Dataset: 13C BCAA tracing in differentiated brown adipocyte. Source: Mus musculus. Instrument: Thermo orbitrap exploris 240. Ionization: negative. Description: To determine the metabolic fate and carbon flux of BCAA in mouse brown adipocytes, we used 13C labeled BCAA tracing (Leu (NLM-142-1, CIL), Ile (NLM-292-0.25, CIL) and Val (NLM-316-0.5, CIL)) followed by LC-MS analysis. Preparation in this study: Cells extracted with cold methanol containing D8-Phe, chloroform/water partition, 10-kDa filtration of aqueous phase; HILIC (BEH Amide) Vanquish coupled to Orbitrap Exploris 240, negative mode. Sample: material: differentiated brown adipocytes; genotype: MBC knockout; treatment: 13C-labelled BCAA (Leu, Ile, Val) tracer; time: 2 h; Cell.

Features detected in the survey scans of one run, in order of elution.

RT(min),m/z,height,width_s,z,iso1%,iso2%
2.06,370.9537,8.9e4,12,-,-,-
2.06,133.9959,8.6e4,10,-,-,-
2.06,113.0357,7.7e4,15,-,-,-
2.07,221.0667,5.6e5,11,1,12,-
2.07,161.0026,5.3e5,15,-,-,-
2.07,99.0088,4.4e5,15,-,-,-
2.07,281.1244,4.0e5,12,-,-,-
2.07,208.0827,2.3e5,15,-,-,-
2.07,375.3114,2.1e5,14,1,27,-
2.07,247.9995,2.1e5,10,-,-,-
2.07,136.1075,2.0e5,12,-,-,-
2.07,202.0690,1.4e5,10,-,-,-
2.07,178.0510,1.2e5,15,-,-,-
2.07,179.0714,8.2e4,11,-,-,-
2.07,105.0193,7.3e4,16,-,-,-
2.07,197.0223,6.7e4,9,-,-,-
2.07,275.0571,6.4e4,10,-,-,-
2.09,183.0874,8.1e5,9,-,-,-
2.09,168.0666,3.6e5,14,-,-,-
2.09,137.0456,3.1e5,16,-,-,-
2.09,336.9645,2.8e5,18,-,-,-
2.09,281.2488,2.7e5,15,-,-,-
2.09,259.9995,2.6e5,12,-,-,-
2.09,199.9782,1.9e5,12,-,-,-
2.09,117.0365,1.8e5,12,-,-,-
2.09,294.1794,1.6e5,15,-,-,-
2.09,295.1399,1.3e5,16,-,-,-
2.09,161.0357,1.1e5,15,-,-,-
2.09,111.0313,9.1e4,16,-,-,-
2.09,150.0232,8.0e4,12,-,-,-
2.09,99.0200,7.0e4,15,-,-,-
2.09,418.9128,6.3e4,12,-,-,-
2.10,276.0297,5.9e5,53,-,-,-
2.10,187.0977,2.3e5,17,-,-,-
2.10,161.0455,2.0e5,16,-,-,-
2.10,175.0432,1.8e5,10,-,-,-
2.10,233.0100,1.8e5,12,-,-,-
2.10,235.1817,1.5e5,17,-,-,-
2.10,277.0137,1.0e5,16,-,-,-
2.10,154.0371,1.0e5,75,-,-,-
2.10,292.1920,9.9e4,14,-,-,-
2.10,269.2123,9.1e4,14,-,-,-
2.10,209.0837,8.7e4,11,-,-,-
2.10,107.0503,7.2e4,33,-,-,-
2.10,309.1711,6.9e4,12,-,-,-
2.10,207.0332,6.3e4,5,-,-,-
2.10,243.0543,6.2e4,7,-,-,-
2.11,72.9931,5.7e5,16,-,-,-
2.11,129.0139,3.5e5,17,-,-,-
2.11,284.2678,3.3e5,16,-,-,-
2.11,166.0622,2.1e5,22,-,-,-
2.11,292.9769,2.1e5,11,-,-,-
2.11,103.0037,1.9e5,12,-,-,-
2.11,307.0469,1.8e5,9,-,-,-
2.11,137.9406,1.8e5,79,-,-,-
2.11,412.9046,1.6e5,14,-,-,-
2.11,112.0153,1.5e5,22,-,-,-
2.11,147.0299,1.4e5,15,-,-,-
2.11,294.1197,1.0e5,12,-,-,-
2.11,170.0459,9.4e4,8,-,-,-
2.11,74.0248,9.3e4,16,-,-,-
2.11,95.9761,8.5e4,15,-,-,-
2.11,363.2020,8.3e4,10,-,-,-
2.11,496.8902,8.2e4,12,-,-,-
2.11,257.0156,8.0e4,15,-,-,-
2.11,474.9084,7.0e4,13,-,-,-
2.11,212.0314,6.8e4,10,-,-,-
2.13,285.0106,3.9e5,10,-,-,-
2.13,163.0401,2.8e5,15,-,-,-
2.13,255.9607,1.7e5,16,-,-,-
2.13,308.1354,1.6e5,20,-,-,-
2.13,223.0461,1.3e5,14,-,-,-
2.13,162.0772,1.1e5,14,-,-,-
2.13,352.9376,1.0e5,16,-,-,-
2.13,126.0310,1.0e5,16,-,-,-
2.13,126.0197,8.1e4,21,-,-,-
2.13,116.0718,7.1e4,16,-,-,-
2.13,397.9303,6.9e4,10,-,-,-
2.13,166.0702,6.8e4,10,-,-,-
2.13,202.0931,6.6e4,16,-,-,-
2.14,202.0849,5.1e5,15,-,-,-
2.14,279.0294,4.5e5,61,-,-,-
2.14,347.2799,3.4e5,16,1,27,-
2.14,267.0908,2.9e5,14,-,-,-
2.14,414.8869,2.7e5,13,-,-,-
2.14,253.0208,2.7e5,13,-,-,-
2.14,88.0404,1.7e5,14,-,-,-
2.14,112.9993,1.3e5,17,-,-,-
2.14,174.9622,1.1e5,16,-,-,-
2.14,430.8610,1.1e5,15,-,-,-
2.14,136.9913,8.5e4,50,-,-,-
2.14,265.1481,8.3e4,25,-,-,-
2.14,160.0251,7.3e4,21,-,-,-
2.14,208.0365,6.7e4,10,-,-,-
2.14,200.0500,6.4e4,23,-,-,-
2.16,256.2364,4.6e5,16,-,-,-
2.16,151.0644,4.5e5,13,1,13,-
2.16,355.0878,3.7e5,13,-,-,-
2.16,365.1173,3.6e5,16,1,24,-
2.16,151.0572,3.6e5,11,-,-,-
2.16,88.0040,2.7e5,33,-,-,-
2.16,270.9351,2.2e5,16,-,-,-
2.16,184.0286,2.0e5,16,-,-,-
2.16,265.0751,1.8e5,15,-,-,-
2.16,336.9100,1.5e5,13,-,-,-
2.16,276.9431,1.3e5,15,-,-,-
2.16,196.0252,1.3e5,30,-,-,-
2.16,98.0248,1.3e5,26,-,-,-
2.16,103.0401,1.3e5,26,-,-,-
2.16,316.9251,1.1e5,15,-,-,-
2.16,330.9565,1.0e5,16,-,-,-
2.16,234.0078,9.8e4,9,-,-,-
2.16,231.0874,9.1e4,7,-,-,-
2.16,200.0023,9.0e4,6,-,-,-
2.16,84.0091,8.7e4,20,-,-,-
2.16,136.0405,6.3e4,16,-,-,-
2.16,157.0142,6.2e4,9,-,-,-
2.17,227.2018,3.2e5,20,-,-,-
2.17,373.2957,1.9e5,11,1,28,-
2.17,234.0984,1.8e5,15,-,-,-
2.17,392.9049,1.4e5,17,-,-,-
2.17,277.0738,1.3e5,8,-,-,-
2.17,167.0351,1.3e5,20,-,-,-
2.17,474.9651,1.2e5,9,-,-,-
2.17,127.0014,1.1e5,17,-,-,-
2.17,197.0125,1.1e5,9,-,-,-
2.17,173.1182,1.0e5,19,-,-,-
2.17,316.9824,8.8e4,10,-,-,-
2.17,197.9938,8.3e4,16,-,-,-
2.17,375.8937,7.9e4,14,-,-,-
2.17,117.0558,7.6e4,16,-,-,-
2.17,201.0709,7.3e4,21,-,-,-
2.17,109.9421,6.8e4,48,-,-,-
2.17,111.0088,6.5e4,21,-,-,-
2.17,202.0639,6.4e4,10,-,-,-
2.17,259.0436,6.3e4,10,-,-,-
2.17,185.1547,6.2e4,11,-,-,-
2.19,223.0202,2.4e5,49,-,-,-
2.19,171.1391,2.1e5,25,-,-,-
2.19,238.0933,1.8e5,12,-,-,-
2.19,434.8613,1.6e5,16,-,-,-
2.19,213.0770,1.5e5,25,-,-,-
2.19,268.9792,1.3e5,17,-,-,-
2.19,202.0954,7.8e4,13,-,-,-
2.19,296.9741,7.4e4,17,-,-,-
2.19,143.1079,7.1e4,12,-,-,-
2.20,157.1234,3.3e5,24,-,-,-
2.20,214.0489,2.2e5,6,-,-,-
2.20,292.8917,1.5e5,23,-,-,-
2.20,180.0302,8.6e4,47,-,-,-
2.20,169.0273,7.3e4,7,-,-,-
2.20,216.0460,6.7e4,8,-,-,-
2.22,228.0282,2.5e5,23,-,-,-
2.22,332.0594,1.2e5,15,-,-,-
2.22,195.0140,1.0e5,14,-,-,-
2.22,305.0234,1.0e5,32,-,-,-
2.22,135.0664,8.4e4,5,-,-,-
2.22,270.0751,6.6e4,4,-,-,-
2.23,202.0732,4.7e5,23,-,-,-
2.23,116.9725,2.6e5,22,-,-,-
2.23,295.1037,2.5e5,16,-,-,-
2.23,327.1299,1.7e5,14,-,-,-
2.23,118.9696,8.7e4,21,-,-,-
2.23,303.0855,7.1e4,8,-,-,-
2.23,163.0613,6.8e4,15,-,-,-
2.25,171.9966,4.7e5,7,-,-,-
2.25,96.9600,1.9e5,9,-,-,-
2.25,202.0887,1.7e5,9,-,-,-
2.25,145.0871,1.3e5,26,-,-,-
2.25,282.0865,1.1e5,10,-,-,-
2.25,208.9347,7.9e4,10,-,-,-
2.25,145.0143,6.3e4,48,-,-,-
2.26,253.0001,7.0e5,6,-,-,-
2.26,202.0739,4.5e5,13,-,-,-
2.26,171.0017,4.4e5,8,1,12,-
2.26,170.9922,4.0e5,5,-,-,-
2.26,364.9827,2.3e5,6,-,-,-
2.26,99.0087,2.1e5,12,-,-,-
2.26,271.9486,1.6e5,8,-,-,-
2.26,230.9525,1.2e5,7,-,-,-
2.26,171.0061,9.8e4,5,-,-,-
2.26,184.9380,7.5e4,33,-,-,-
2.26,335.0034,7.0e4,6,-,-,-
2.26,273.0563,6.7e4,14,-,-,-
2.28,255.9746,8.9e5,8,-,-,-
2.28,306.1309,4.4e5,14,1,18,-
2.28,235.0824,3.9e5,15,-,-,-
2.28,228.9555,3.1e5,7,-,-,-
2.28,171.0007,2.7e5,7,1,19,-
2.28,315.0159,1.2e5,7,-,-,-
2.28,198.9805,7.9e4,8,-,-,-
2.28,268.9741,6.2e4,6,-,-,-
2.29,191.0133,6.5e5,11,-,-,-
2.29,179.9890,5.9e5,63,-,-,-
2.29,171.0032,1.6e5,8,-,-,-
2.29,340.9516,1.6e5,7,-,-,-
2.29,202.0905,1.1e5,8,-,-,-
2.29,195.0081,7.3e4,14,-,-,-
2.30,222.9532,6.8e4,32,-,-,-
2.30,99.0452,6.3e4,16,-,-,-
2.32,227.0674,6.6e5,14,-,-,-
2.32,287.0887,3.5e5,13,-,-,-
2.32,143.9915,2.8e5,22,-,-,-
2.32,265.0414,1.2e5,13,-,-,-
2.32,245.1144,1.1e5,17,-,-,-
2.33,263.0442,3.6e5,13,-,-,-
2.33,111.9472,9.5e4,75,-,-,-
2.34,444.4059,2.8e5,6,1,27,-
2.34,298.0782,2.1e5,13,-,-,-
2.34,447.3803,1.0e5,7,-,-,-
2.34,228.1606,6.6e4,6,-,-,-
2.34,506.4219,6.6e4,3,-,-,-
2.34,423.3358,6.2e4,4,-,-,-
2.36,325.1507,4.9e5,18,1,14,-
2.36,290.0632,3.7e5,13,-,-,-
2.36,185.0223,3.3e5,9,-,-,-
2.36,328.1253,2.2e5,13,-,-,-
2.36,271.0592,2.1e5,13,-,-,-
2.36,301.1062,2.1e5,16,-,-,-
2.36,87.0451,1.7e5,5,-,-,-
2.36,212.0412,1.5e5,9,-,-,-
2.36,450.3549,1.3e5,6,-,-,-
2.36,261.0382,1.2e5,22,-,-,-
2.36,187.0193,1.1e5,11,-,-,-
2.36,387.1658,7.5e4,11,-,-,-
2.37,349.1038,1.1e5,11,-,-,-
2.37,303.1033,7.6e4,14,-,-,-
2.39,271.0825,1.7e5,9,-,-,-
2.39,231.1239,1.1e5,4,-,-,-
2.39,357.1187,7.3e4,9,-,-,-
2.40,255.0472,3.4e5,24,-,-,-
2.40,254.0519,6.7e4,13,-,-,-
2.40,316.0360,6.3e4,20,-,-,-
2.43,178.9881,3.2e5,16,1,10,37
2.43,285.0358,1.2e5,21,-,-,-
2.43,268.0789,9.1e4,13,-,-,-
2.43,231.0988,6.2e4,15,-,-,-
2.44,206.0071,4.7e5,14,1,8,-
2.44,265.0483,3.5e5,12,1,15,-
2.44,219.0065,1.8e5,16,-,-,-
2.44,241.0598,8.0e4,15,-,-,-
2.45,221.9810,6.6e4,14,-,-,-
2.47,94.9808,5.5e5,8,-,-,-
2.47,211.0282,1.9e5,12,-,-,-
2.47,121.0323,1.5e5,13,-,-,-
2.47,167.9972,1.1e5,8,-,-,-
2.47,114.9948,1.0e5,38,-,-,-
2.47,134.0459,1.0e5,12,-,-,-
2.47,259.0645,9.1e4,18,-,-,-
2.47,286.0934,7.7e4,8,-,-,-
2.47,314.0884,7.3e4,18,-,-,-
2.48,217.0175,1.9e5,21,-,-,-
2.48,79.9573,1.8e5,40,-,-,-
2.48,204.0359,1.6e5,17,-,-,-
2.48,166.0146,1.3e5,37,-,-,-
2.48,97.0407,1.1e5,17,-,-,-
2.48,315.1452,1.0e5,8,-,-,-
2.48,121.0324,1.0e5,11,-,-,-
2.48,265.0113,1.0e5,11,-,-,-
2.48,116.0354,9.4e4,61,-,-,-
2.48,351.2205,9.0e4,22,-,-,-
2.48,205.0829,8.5e4,15,-,-,-
2.49,268.0214,1.4e5,18,-,-,-
2.49,193.0718,1.3e5,10,-,-,-
2.51,181.0176,1.1e5,15,-,-,-
2.52,171.9863,5.3e5,3,-,-,-
2.52,169.0118,5.2e5,3,-,-,-
2.52,253.0930,2.4e5,12,-,-,-
2.52,229.0485,8.3e4,13,-,-,-
2.54,242.1763,5.8e5,7,1,14,-
2.54,165.0193,3.9e5,12,1,10,-
2.54,225.0980,2.0e5,12,-,-,-
2.54,129.0307,9.8e4,65,-,-,-
2.55,163.0400,2.0e5,4,-,-,-
2.55,450.3588,1.4e5,4,-,-,-
2.55,135.0664,1.0e5,12,-,-,-
2.55,456.3079,1.0e5,3,-,-,-
2.55,219.9897,9.4e4,16,-,-,-
2.56,401.2404,2.0e5,18,1,22,-
2.58,90.0187,1.6e5,4,-,-,-
2.58,247.0016,1.1e5,9,-,-,-
2.58,227.0927,8.7e4,18,-,-,-
2.58,221.0180,6.4e4,25,-,-,-
2.59,202.0868,2.8e5,10,-,-,-
2.59,139.9825,1.6e5,19,-,-,-
2.59,289.0332,1.0e5,9,-,-,-
2.59,243.8994,8.6e4,30,-,-,-
2.59,238.9383,8.3e4,17,-,-,-
2.60,202.0724,5.5e5,22,-,-,-
2.60,281.9845,2.4e5,20,-,-,-
2.60,280.0676,2.2e5,15,-,-,-
2.60,428.2765,1.5e5,3,-,-,-
2.60,225.0435,1.1e5,18,-,-,-
2.60,161.9136,1.0e5,33,-,-,-
2.60,270.0886,9.3e4,15,-,-,-
2.60,278.0520,9.1e4,21,-,-,-
2.60,332.8954,8.3e4,33,-,-,-
2.60,244.8973,7.0e4,29,-,-,-
2.62,231.0276,8.1e5,9,1,11,7
2.62,222.9643,4.7e5,20,-,-,-
2.62,247.9848,3.9e5,15,-,-,-
2.62,182.0402,2.4e5,3,-,-,-
2.62,417.0027,1.5e5,16,-,-,-
2.62,384.0980,1.0e5,17,-,-,-
2.62,341.0251,8.8e4,9,-,-,-
2.62,121.0326,8.3e4,9,-,-,-
2.62,80.9652,7.7e4,19,-,-,-
2.62,322.0466,7.1e4,62,-,-,-
2.62,293.0419,6.8e4,11,-,-,-
2.62,313.0308,6.2e4,10,-,-,-
2.62,290.9691,6.2e4,33,-,-,-
2.63,203.0859,3.2e5,16,-,-,-
2.63,203.0865,3.2e5,14,-,-,-
2.63,231.9436,2.8e5,52,-,-,-
2.63,498.2897,2.4e5,14,1,26,-
2.63,509.2887,2.1e5,18,1,29,-
2.63,322.9789,1.5e5,17,-,-,-
2.63,257.1033,1.0e5,5,-,-,-
2.63,186.0773,8.3e4,70,-,-,-
2.63,432.9766,8.3e4,13,-,-,-
2.63,247.9176,6.7e4,35,-,-,-
2.63,214.9790,6.2e4,14,-,-,-
2.65,254.9655,2.0e5,20,-,-,-
2.65,162.9399,1.9e5,26,-,-,-
2.65,127.0037,9.9e4,37,-,-,-
2.65,138.9901,9.2e4,21,-,-,-
2.65,300.9880,8.6e4,15,-,-,-
2.65,283.0421,7.8e4,9,-,-,-
2.65,115.9990,7.3e4,23,-,-,-
2.65,357.9822,6.8e4,15,-,-,-
2.66,195.0875,8.6e5,6,-,-,-
2.66,307.0050,6.9e5,17,-,-,-
2.66,223.0824,3.6e5,10,1,12,-
2.66,203.0743,3.2e5,12,-,-,-
2.66,87.0158,1.8e5,9,-,-,-
2.66,99.0087,1.7e5,15,-,-,-
2.66,182.9966,1.6e5,21,-,-,-
2.66,124.9841,1.2e5,56,-,-,-
2.66,202.0956,8.6e4,9,-,-,-
2.66,401.8985,8.1e4,23,-,-,-
2.68,144.9674,4.4e5,14,-,-,-
2.68,171.0430,2.3e5,10,-,-,-
2.68,112.0041,1.9e5,50,-,-,-
2.68,187.9604,1.6e5,20,-,-,-
2.68,267.0723,1.5e5,10,-,-,-
2.68,316.9212,1.3e5,33,-,-,-
2.68,307.9420,1.2e5,18,-,-,-
2.68,195.9454,1.1e5,25,-,-,-
2.68,160.9413,8.9e4,21,-,-,-
2.68,253.0402,8.3e4,48,-,-,-
2.68,255.9684,8.0e4,16,-,-,-
2.68,341.0404,7.8e4,52,-,-,-
2.68,199.0110,6.6e4,17,-,-,-
2.68,202.0545,6.5e4,12,-,-,-
2.68,210.9997,6.2e4,52,-,-,-
2.69,212.9808,5.0e5,18,-,-,-
2.69,137.0915,2.8e5,24,-,-,-
2.69,90.0187,2.2e5,9,-,-,-
2.69,182.9887,1.8e5,67,-,-,-
2.69,202.0886,1.6e5,19,-,-,-
2.69,256.9634,1.0e5,18,-,-,-
2.69,275.0458,1.0e5,63,-,-,-
2.69,364.9631,7.4e4,18,-,-,-
2.69,207.9535,6.4e4,34,-,-,-
2.71,116.9286,7.0e5,11,-,-,-
2.71,391.9821,9.1e4,15,-,-,-
2.71,173.0400,8.4e4,10,-,-,-
2.72,131.0714,3.4e5,26,-,-,-
2.72,257.0155,6.9e4,14,-,-,-
2.72,338.0416,6.7e4,51,-,-,-
2.73,105.0193,2.5e5,11,-,-,-
2.73,215.0328,1.6e5,10,-,-,-
2.73,87.0151,1.1e5,13,-,-,-
2.73,308.0083,8.0e4,17,-,-,-
2.73,250.0570,7.2e4,12,-,-,-
2.75,356.1711,7.6e4,20,-,-,-
2.75,204.9466,7.2e4,20,-,-,-
2.76,239.0774,2.5e5,12,-,-,-
2.76,285.1193,9.5e4,12,-,-,-
2.76,289.9023,8.5e4,47,-,-,-
2.76,193.0253,8.0e4,8,-,-,-
2.76,87.0177,7.7e4,19,-,-,-
2.78,165.0782,2.2e5,12,-,-,-
2.78,237.0553,1.2e5,11,-,-,-
2.78,86.9990,1.1e5,4,-,-,-
2.78,176.0023,9.9e4,10,-,-,-
2.78,87.0213,8.3e4,11,-,-,-
2.78,229.9450,8.0e4,23,-,-,-
2.79,127.0013,2.2e5,18,-,-,-
2.79,272.9931,9.7e4,14,-,-,-
2.81,84.0091,3.2e5,27,-,-,-
2.81,177.0227,3.2e5,19,1,12,-
2.81,203.0873,1.5e5,4,-,-,-
2.81,483.2730,1.4e5,18,-,-,-
2.81,180.0303,9.3e4,38,-,-,-
2.82,116.9286,7.2e5,31,-,-,-
2.82,144.9674,4.6e5,11,-,-,-
2.82,163.0401,2.0e5,8,-,-,-
2.82,279.0100,1.5e5,18,-,-,-
2.83,294.0833,5.3e5,9,1,19,-
